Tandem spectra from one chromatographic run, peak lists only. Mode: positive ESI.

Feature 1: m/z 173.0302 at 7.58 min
99.0037:6 122.0194:38 125.9612:5 130.9666:6 132.0037:18 145.0352:10 148.9770:15 149.9403:6 149.9777:10 150.0142:100 173.0302:35

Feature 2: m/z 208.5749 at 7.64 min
57.0706:86 137.0145:16 146.0197:12 147.0355:4 156.0405:10 160.0305:4 165.0458:100 174.0510:61 188.0618:59 197.0670:16

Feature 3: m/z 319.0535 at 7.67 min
213.9845:8 225.0908:3 231.9950:100 237.0001:4 250.0056:74 255.0110:70 273.0216:30 278.0267:33 296.0377:7 319.0528:3

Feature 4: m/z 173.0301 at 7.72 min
99.0037:5 107.9507:3 122.0195:37 125.9612:5 130.9665:5 132.0037:19 145.0352:10 148.9770:14 149.9402:4 149.9783:8 150.0142:100 173.0302:40

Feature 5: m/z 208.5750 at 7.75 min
57.0706:89 137.0145:16 146.0198:13 147.0360:4 156.0404:14 160.0303:4 165.0458:100 174.0511:71 188.0617:66 195.9749:3 197.0669:20

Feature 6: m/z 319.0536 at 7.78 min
213.9846:7 231.9951:100 237.0007:5 250.0057:76 255.0111:61 273.0217:25 278.0269:24 296.0378:6 319.0539:4

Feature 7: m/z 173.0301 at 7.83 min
99.0037:5 107.9508:3 122.0194:36 125.9611:4 130.9665:6 131.9664:3 132.0037:17 145.0352:10 148.9770:14 149.9405:5 149.9790:8 150.0142:100 173.0302:38

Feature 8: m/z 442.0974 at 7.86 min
55.9892:6 74.0374:6 75.0382:6 181.0083:7 215.1918:6 229.7724:9 350.2196:7 360.0439:18 372.9586:7 378.0546:100 392.0336:7 401.0715:46

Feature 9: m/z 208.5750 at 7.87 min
57.0706:94 137.0145:17 146.0196:9 156.0405:13 160.0307:6 165.0458:100 174.0510:59 188.0617:69 197.0672:20

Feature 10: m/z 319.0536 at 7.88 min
213.9850:7 221.0913:15 231.9952:100 237.0007:4 250.0057:75 255.0111:59 273.0215:27 278.0272:31 296.0375:7 319.0537:4

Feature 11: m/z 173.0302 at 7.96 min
99.0038:4 107.9508:3 122.0195:38 125.9612:4 130.9665:6 132.0038:17 145.0354:11 148.9771:12 149.9405:5 149.9799:7 150.0143:100 173.0303:40

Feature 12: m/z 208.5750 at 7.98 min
57.0707:100 137.0145:18 146.0198:15 147.0353:4 156.0404:14 160.0303:5 165.0459:99 174.0511:71 188.0617:82 195.9741:3 197.0671:18

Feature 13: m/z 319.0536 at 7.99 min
213.0913:4 213.9845:5 221.0872:17 225.0908:5 231.9951:100 237.0007:5 250.0056:82 255.0111:66 273.0215:31 278.0271:30 296.0376:8

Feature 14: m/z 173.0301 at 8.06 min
99.0036:5 122.0194:38 125.9611:5 130.9664:6 131.9669:3 132.0037:18 145.0352:12 148.9770:13 149.9403:4 149.9776:10 150.0141:100 173.0301:44

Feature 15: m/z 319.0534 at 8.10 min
213.9850:8 231.9951:100 237.0013:4 250.0057:76 255.0111:71 273.0214:38 278.0270:27 296.0382:7

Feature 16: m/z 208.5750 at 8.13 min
57.0706:100 137.0145:23 146.0198:10 156.0405:14 160.0304:4 165.0457:99 174.0510:67 188.0617:79 197.0669:27

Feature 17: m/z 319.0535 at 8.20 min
213.9848:9 231.9951:100 237.0008:5 250.0056:72 255.0110:73 273.0214:28 278.0271:31 296.0374:8 319.0537:5

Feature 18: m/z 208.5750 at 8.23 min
57.0706:100 83.0861:4 137.0145:16 146.0198:10 156.0405:11 160.0302:6 165.0458:96 174.0511:61 188.0618:73 195.9747:4 197.0669:20

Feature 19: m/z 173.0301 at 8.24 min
99.0037:4 122.0195:37 125.9612:4 130.9665:4 132.0037:20 145.0353:12 148.9771:10 149.9406:3 149.9800:6 150.0142:100 173.0302:41

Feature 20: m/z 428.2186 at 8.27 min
72.0039:1 76.9576:1 85.8699:1 96.1129:2 206.1295:1 221.0915:11 267.0775:2 273.0517:3 285.9338:1 288.0745:3 289.0826:3 316.0937:6 345.9565:1 367.7607:1 372.1563:21 373.0124:2 396.7215:1 405.6591:1 428.2189:100

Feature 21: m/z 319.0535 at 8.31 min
213.9851:11 218.7813:31 225.0912:8 231.9950:100 237.0009:6 250.0056:88 255.0110:72 273.0213:30 278.0274:31 296.0379:10 319.0535:5

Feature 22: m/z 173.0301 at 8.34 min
99.0037:5 122.0194:39 130.9666:5 132.0037:18 145.0353:12 148.9770:12 149.9402:3 149.9777:6 150.0141:100 173.0301:46

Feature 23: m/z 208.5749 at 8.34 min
57.0706:93 128.0093:4 137.0145:20 146.0196:9 156.0405:13 160.0307:6 165.0458:100 174.0510:69 188.0617:76 195.9745:5 197.0670:20

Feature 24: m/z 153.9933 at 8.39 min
71.9409:20 89.9514:5 90.0013:25 99.0064:15 112.0183:3 112.9671:31 113.0170:100 119.9574:4 122.0222:5 130.9775:15 142.9732:3 153.9932:16

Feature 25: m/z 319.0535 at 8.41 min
213.0912:4 213.9848:7 218.7778:26 231.9951:100 237.0008:4 250.0056:71 255.0109:54 273.0214:29 278.0268:35 296.0382:6 319.0528:3

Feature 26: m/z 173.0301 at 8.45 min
99.0037:6 122.0194:39 130.9664:4 132.0037:18 145.0352:12 148.9771:9 149.9406:3 149.9778:6 150.0142:100 173.0302:47

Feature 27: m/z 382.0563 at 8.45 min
65.9700:3 84.9997:4 107.0495:55 107.8823:3 110.1514:3 124.0523:4 130.9328:3 138.9383:4 167.9938:23 255.0355:6 276.0147:99 288.0145:62 331.0501:4 382.0565:100

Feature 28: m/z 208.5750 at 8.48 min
57.0707:100 137.0145:19 146.0197:11 156.0405:10 160.0304:6 165.0459:81 174.0511:56 183.0567:4 188.0618:77 197.0669:20

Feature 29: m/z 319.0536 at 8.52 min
213.0907:5 213.9846:9 218.7729:25 225.0904:4 231.9951:100 237.0008:7 250.0055:86 255.0110:76 273.0215:31 278.0267:42 296.0375:5 319.0541:4

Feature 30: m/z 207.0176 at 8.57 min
115.9643:100 133.9747:43 156.9907:51 165.9910:17 184.0016:25 207.0174:26

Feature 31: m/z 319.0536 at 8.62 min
213.9852:7 231.9950:100 250.0057:75 255.0109:69 273.0215:30 278.0270:37 296.0373:7 319.0521:6

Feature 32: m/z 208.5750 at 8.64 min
57.0706:93 137.0145:18 146.0198:13 147.0354:3 156.0403:15 160.0302:5 165.0458:81 174.0510:57 188.0617:100 197.0671:26

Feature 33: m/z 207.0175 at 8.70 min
115.9644:100 116.9721:4 133.9748:38 138.9801:3 156.9907:43 165.9911:16 184.0015:20 207.0176:27

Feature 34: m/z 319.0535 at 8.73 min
213.9844:6 218.8673:18 218.8807:9 225.0911:3 231.9952:100 237.0006:5 250.0056:73 255.0112:60 268.0159:3 273.0216:27 278.0272:34 296.0375:8 301.6858:3 319.0563:13

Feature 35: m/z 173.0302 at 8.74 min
99.0037:6 122.0195:36 132.0037:20 145.0352:14 148.9770:7 149.9775:4 150.0142:100 173.0302:49

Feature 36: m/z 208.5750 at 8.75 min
57.0707:85 137.0144:13 146.0196:9 156.0404:11 160.0306:7 165.0458:83 174.0511:63 188.0618:100 197.0670:27

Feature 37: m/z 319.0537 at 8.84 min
165.0548:100 213.9852:4 231.9953:35 250.0058:26 255.0112:26 273.0215:11 278.0273:14 296.0378:4

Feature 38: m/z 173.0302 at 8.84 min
99.0037:5 122.0195:34 132.0038:19 145.0353:16 146.9613:4 148.9772:6 149.9793:4 150.0143:100 173.0303:55

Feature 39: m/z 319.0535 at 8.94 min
98.0841:3 145.8167:4 151.0689:3 213.9846:8 225.0911:4 231.9951:100 250.0056:77 255.0109:68 270.9519:3 273.0216:28 278.0269:44 296.0374:10 319.0547:7

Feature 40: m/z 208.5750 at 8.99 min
57.0707:97 137.0145:21 146.0199:9 147.0356:4 156.0406:8 160.0306:9 165.0458:82 169.0359:4 174.0511:53 177.0558:4 188.0618:100 195.9744:3 197.0578:4 197.0670:25

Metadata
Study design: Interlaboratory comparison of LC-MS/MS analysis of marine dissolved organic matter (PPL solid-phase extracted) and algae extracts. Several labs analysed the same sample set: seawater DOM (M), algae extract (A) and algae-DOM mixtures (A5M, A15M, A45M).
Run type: blank
Method: laboratory 8
Study: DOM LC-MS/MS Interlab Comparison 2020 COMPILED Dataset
